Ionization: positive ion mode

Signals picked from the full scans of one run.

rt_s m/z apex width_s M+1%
2 279.095 8.1e3 17 -
4 274.965 3.7e3 4 -
5 216.086 3.7e3 8 -
7 241.979 4.0e3 6 -
8 218.974 4.7e3 5 -
9 220.166 5.1e3 10 -
10 231.910 5.2e3 2 -
11 144.999 3.8e3 7 -
12 236.999 4.4e3 5 -
12 274.968 4.0e3 7 -
14 231.907 5.8e3 8 -
14 129.978 4.2e3 3 -
15 241.979 3.9e3 3 -
15 216.086 3.6e3 4 -
15 218.974 4.9e3 6 -
16 126.989 4.6e3 12 -
16 230.889 4.3e3 7 -
16 295.119 2.2e4 2 14
16 232.930 6.3e3 3 -
16 305.147 1.3e4 3 -
16 307.144 5.6e3 3 16
16 322.139 4.1e3 2 -
17 112.111 2.9e4 3 6
17 146.164 2.9e4 2 -
18 215.224 2.7e4 2 15
18 293.120 3.8e3 3 -
18 257.979 2.8e4 2 -
18 255.942 2.0e4 2 -
18 145.008 8.7e3 2 -
18 168.024 8.5e3 2 -
18 274.965 7.5e3 3 -
18 186.036 6.1e3 1 -
18 239.035 5.4e3 2 -
18 198.940 3.0e4 2 16
18 262.010 2.7e4 1 -
18 169.045 2.6e4 2 18
18 146.029 2.2e4 2 -
18 182.961 1.7e4 1 -
18 200.974 1.5e4 2 -
18 323.093 1.4e4 2 31
18 216.950 1.2e4 2 18
18 300.075 1.1e4 2 -
18 126.998 1.1e4 1 -
18 168.566 1.0e4 2 -
18 341.103 1.0e4 2 -
18 159.559 7.8e3 2 -
18 178.120 7.8e3 2 -
18 265.016 6.0e3 1 -
18 282.064 5.9e3 2 -
18 177.569 5.0e3 2 -
18 275.987 4.8e3 2 -
19 109.075 2.3e4 2 -
19 95.059 2.1e4 2 -
19 126.100 1.4e4 2 -
19 73.531 8.6e3 2 -
19 204.131 6.8e3 1 -
19 372.261 5.0e3 2 -
19 262.140 4.9e3 3 -
19 186.634 4.4e3 2 -
19 84.080 2.6e4 1 -
19 185.112 3.9e3 2 -
19 420.969 2.9e4 1 -
19 288.920 2.1e4 1 -
19 540.971 1.6e4 1 -
19 472.983 1.4e4 1 -
19 424.897 8.1e3 1 -
19 334.913 4.3e3 1 -
19 503.242 3.9e3 1 -
20 336.845 2.7e4 2 -
20 456.845 1.6e4 1 -
20 443.128 1.5e4 1 -
20 322.869 1.5e4 1 -
20 327.053 1.5e4 1 -
20 440.872 1.4e4 1 -
20 189.159 1.3e4 2 -
20 472.823 1.1e4 1 -
20 209.049 9.1e3 1 -
20 200.041 8.4e3 1 -
20 524.837 7.8e3 1 -
20 540.811 7.8e3 1 -
20 388.857 7.4e3 1 -
20 630.952 7.1e3 3 -
20 676.786 6.0e3 1 -
20 608.963 5.2e3 3 -
20 433.001 4.6e3 2 -
20 205.155 4.0e3 2 -
20 692.755 4.0e3 1 -
20 178.058 4.0e3 2 -
20 272.943 3.8e3 2 -
20 614.816 2.4e4 1 -
20 510.953 2.4e4 1 -
20 646.764 2.4e4 1 -
20 578.775 2.3e4 1 -
20 480.836 2.2e4 1 -
20 124.922 2.1e4 1 -
20 358.836 2.1e4 1 -
20 698.777 2.0e4 1 -
20 412.850 1.8e4 1 -
20 530.854 1.8e4 1 -
20 291.014 1.7e4 1 -
20 326.888 1.7e4 1 -
20 512.787 1.6e4 1 -
20 766.766 1.6e4 1 -
20 292.846 1.5e4 1 -
20 526.926 1.3e4 1 -
20 106.950 1.0e4 1 -
20 226.952 1.0e4 1 -
20 834.755 9.7e3 1 -
20 188.176 9.3e3 3 -
20 371.032 9.1e3 1 -
20 376.972 8.5e3 1 -
20 464.863 7.6e3 1 -
20 367.965 7.2e3 1 -
20 514.881 4.7e3 1 -
20 171.148 4.0e3 2 -
20 387.009 2.1e4 1 -
20 197.101 7.9e3 2 -
20 179.089 5.6e3 2 -
21 196.877 2.9e4 1 -
21 212.850 2.7e4 2 -
21 213.074 2.1e4 2 -
21 217.937 5.4e3 2 -
21 198.875 4.3e3 1 -
21 364.906 3.0e4 2 -
21 203.931 1.5e4 1 -
21 162.954 1.4e4 2 -
21 191.040 1.3e4 1 -
21 224.026 1.3e4 2 -
21 180.904 1.2e4 2 -
21 392.949 4.7e3 2 -
21 164.928 4.0e3 1 -
21 185.959 2.7e4 2 -
21 110.070 2.5e4 1 -
21 169.985 2.4e4 2 -
21 369.027 2.4e4 2 -
21 137.070 1.9e4 2 -
21 479.958 1.6e4 1 -
21 353.053 1.6e4 1 -
21 432.226 1.2e4 1 -
21 399.146 1.2e4 2 -
21 385.001 1.0e4 1 -
21 305.919 9.3e3 2 -
21 321.893 8.7e3 2 -
21 169.057 8.4e3 1 -
21 514.337 7.8e3 1 -
21 151.047 7.3e3 1 -
21 516.026 7.3e3 1 -
21 157.108 6.4e3 2 -
21 334.956 5.8e3 1 -
21 441.853 4.7e3 3 -
21 346.207 4.6e3 1 -
21 341.989 4.1e3 2 -
22 147.075 1.7e4 1 -
22 290.145 1.7e4 2 -
22 367.142 1.7e4 1 -
22 124.999 1.4e4 2 -
22 435.987 1.1e4 1 -
22 430.012 8.2e3 1 -
22 414.004 7.6e3 2 -
22 467.969 7.4e3 2 -
22 301.187 7.2e3 1 -
22 420.015 6.7e3 1 -
22 311.021 6.7e3 2 -
22 391.197 5.9e3 1 -
22 331.200 5.9e3 1 -
22 483.949 5.5e3 2 -
22 331.072 4.8e3 1 -
22 304.999 4.6e3 3 -
22 446.900 4.1e3 2 -
22 614.969 3.5e3 1 -
22 283.020 2.8e4 2 -
22 126.022 2.4e4 2 -
22 298.995 1.9e4 2 -
22 219.047 1.8e4 2 -
22 159.075 1.5e4 2 -
22 102.054 1.0e4 1 -
22 320.975 9.1e3 2 -
22 549.055 5.7e3 2 -
22 336.951 5.5e3 1 -
22 417.249 5.5e3 2 -
22 409.000 5.0e3 1 -
22 360.071 4.3e3 3 -
22 346.034 4.2e3 1 -
22 533.082 3.7e3 2 -
22 324.049 1.2e4 2 -
22 340.021 1.2e4 3 -
22 344.087 7.0e3 3 -
22 284.054 7.0e3 1 -
22 80.972 4.4e3 2 -
22 255.065 4.1e3 2 -
22 419.860 3.7e3 3 -
22 114.065 1.9e4 2 -
22 129.065 7.3e3 2 -
22 334.037 6.1e3 1 -
22 381.962 3.7e3 3 -
23 274.093 2.4e4 3 -
23 204.152 1.7e4 1 -
23 264.118 1.7e4 2 -
23 487.033 1.1e4 2 -
23 370.053 6.6e3 2 -
23 138.054 6.6e3 2 -
23 503.006 5.6e3 2 -
23 310.114 4.4e3 2 -
23 158.129 3.5e3 2 -
23 298.053 2.1e4 2 -
23 102.090 2.1e4 1 -
23 689.219 1.2e4 2 21
23 705.192 1.1e4 2 25
23 369.252 1.1e4 3 -
23 317.194 9.9e3 2 -
23 471.330 4.5e3 2 -
23 359.204 4.3e3 2 -
23 352.062 3.8e3 2 -
23 563.020 3.7e3 2 -
23 668.029 3.7e3 10 -
23 349.070 3.6e3 2 -
23 174.111 2.3e4 2 -
23 263.015 1.6e4 3 -
23 345.214 1.5e4 2 21
23 324.056 1.4e4 2 -
23 329.195 1.2e4 2 21
23 363.190 1.2e4 3 -
23 542.369 1.0e4 2 -
23 343.208 1.0e4 2 -
23 386.237 9.9e3 2 -
23 374.217 9.8e3 2 -
23 360.224 8.8e3 2 -
23 304.162 7.4e3 2 -
23 371.110 5.7e3 2 -
23 546.304 5.7e3 2 -
23 851.270 5.6e3 1 -
23 430.239 5.0e3 3 -
23 331.207 4.9e3 2 -
23 451.722 3.8e3 2 -
23 461.275 3.6e3 1 -
23 572.386 3.6e3 1 -
24 136.062 2.9e4 2 -
24 125.070 2.7e4 2 -
24 361.186 2.2e4 2 18
24 112.049 2.1e4 2 -
24 176.126 2.0e4 2 -
24 277.103 1.6e4 3 -
24 346.042 1.3e4 2 -
24 186.109 1.1e4 1 -
24 484.119 9.1e3 1 -
24 330.062 7.1e3 2 -
24 315.203 6.9e3 3 -
24 441.113 6.8e3 2 -
24 375.222 6.7e3 2 -
24 416.239 6.7e3 1 -
24 327.067 6.2e3 2 -
24 373.220 5.9e3 2 -
24 334.120 5.5e3 2 -
24 385.129 5.4e3 2 -
24 111.054 5.2e3 2 -
24 499.117 5.2e3 1 -
24 388.229 4.7e3 2 -
24 402.238 4.6e3 2 -
24 432.237 3.9e3 3 -
24 541.303 3.8e3 2 -
24 384.001 3.8e3 2 -
24 303.204 3.8e3 2 -
24 560.287 3.6e3 1 -
24 192.159 1.0e4 1 -
24 139.086 8.7e3 2 -
24 275.933 8.0e3 5 -
24 234.908 5.7e3 5 -
24 374.103 4.3e3 3 -
24 390.080 4.1e3 2 -
24 332.888 3.7e3 2 -
24 275.936 7.8e3 5 -
24 207.986 4.9e3 10 -
25 161.979 1.1e4 8 -
25 279.096 7.1e3 3 -
25 154.941 3.7e3 4 -
25 613.163 4.6e3 3 -
25 136.930 2.7e4 10 -
25 296.066 1.1e4 4 -
25 193.930 1.0e4 9 9
25 316.995 5.4e3 8 -
25 147.112 4.6e3 8 -
26 292.199 4.7e3 4 15
26 233.915 3.5e3 4 -
26 236.073 1.5e4 3 -
26 265.023 8.4e3 8 -
26 179.989 5.7e3 9 -
26 169.038 4.1e3 4 -
27 218.983 1.3e4 7 -
27 204.995 1.0e4 8 -
27 163.969 4.0e3 10 -
27 195.968 2.1e4 9 -
27 630.074 4.2e3 6 33
27 605.014 3.6e3 10 20
28 646.042 1.0e4 6 20
28 270.952 1.0e4 6 -
29 172.975 5.9e3 5 -
29 151.035 3.7e3 8 -
29 223.962 4.6e3 7 -
30 112.005 4.9e3 6 -
30 123.039 4.8e3 7 -
30 128.949 1.5e4 8 -
30 156.041 7.9e3 7 -
31 111.009 3.9e3 6 -
31 159.968 6.4e3 5 -
31 167.012 5.0e3 8 -
31 146.028 3.9e3 6 -
31 88.953 2.7e4 2 -
31 140.999 1.8e4 2 -
31 77.038 1.6e4 2 -
31 88.022 1.6e4 1 -
31 345.213 4.4e3 2 -
31 199.188 4.0e3 62 -
31 255.945 3.6e3 4 -
32 160.132 2.3e4 2 10
32 136.060 2.3e4 2 -
32 277.103 1.4e4 2 -
32 125.070 2.6e4 2 -
32 202.038 7.3e3 2 -
32 280.095 3.7e3 4 -
32 228.081 2.1e4 2 -
32 196.986 1.3e4 2 -
32 327.062 9.2e3 3 -
32 515.143 6.8e3 2 42
32 263.012 6.5e3 2 -
32 434.118 3.9e3 2 -
33 361.182 2.4e4 2 15
33 186.112 1.6e4 1 -
33 324.059 1.2e4 2 -
33 346.038 7.5e3 3 -
33 484.117 7.1e3 2 21
33 304.159 4.8e3 2 -
33 189.124 4.4e3 2 -
33 371.111 4.3e3 1 -
33 223.005 3.9e3 2 -
33 606.122 3.6e3 2 -
33 203.142 2.3e4 2 -
33 247.044 1.3e4 6 -
33 192.160 8.0e3 2 -
33 368.991 6.2e3 2 -
33 244.971 5.4e3 1 -
33 362.009 5.1e3 3 -
33 405.199 3.6e3 2 -
33 170.012 2.7e4 3 5
33 128.986 2.0e4 2 -
33 309.049 1.9e4 2 9
33 173.011 8.1e3 2 -
33 260.043 5.9e3 3 -
33 316.989 5.8e3 3 -
33 160.018 5.5e3 1 -
33 206.033 5.5e3 3 -
33 596.175 4.4e3 2 53
33 210.984 4.0e3 3 -
33 293.071 3.7e3 2 -
34 188.023 2.6e4 3 -
34 110.975 2.5e4 3 -
34 136.024 2.0e4 2 -
34 297.013 8.9e3 2 -
34 154.034 8.7e3 2 -
34 277.032 8.4e3 2 -
34 252.988 6.8e3 2 -
34 315.021 5.0e3 2 -
34 185.026 4.2e3 2 -
34 161.011 3.5e3 3 -
34 346.996 1.7e4 3 -
34 393.001 7.2e3 3 -
34 183.006 5.2e3 3 -
34 365.008 4.5e3 2 -
34 377.025 4.4e3 3 -
34 167.510 4.3e3 3 -
34 145.048 4.2e3 2 -
34 146.997 4.2e3 3 -
34 174.003 4.2e3 3 -
34 180.541 4.1e3 3 -
34 354.941 3.9e3 3 -
34 353.015 3.6e3 3 -
34 134.116 8.4e3 3 -
34 441.109 6.6e3 3 21
34 158.504 5.4e3 3 -
34 271.687 4.4e3 3 -
34 96.043 8.7e3 2 -
34 302.970 8.3e3 3 -
34 80.050 3.7e3 2 -
35 135.028 4.3e3 3 -
35 283.034 4.2e3 3 -
35 308.089 2.1e4 3 13
35 439.011 3.6e3 3 -
36 288.029 5.4e3 2 -
36 401.063 5.0e3 2 -
36 193.003 2.6e4 3 -
36 357.037 2.5e4 2 21
36 205.021 2.4e4 3 22
36 272.967 2.4e4 3 -
36 237.989 2.1e4 3 -
36 374.026 2.0e4 2 17
36 311.032 1.9e4 2 -
36 409.002 1.8e4 2 13
36 295.063 1.2e4 3 -
36 156.020 1.1e4 2 14
36 108.513 8.4e3 3 -
36 239.006 7.1e3 2 -
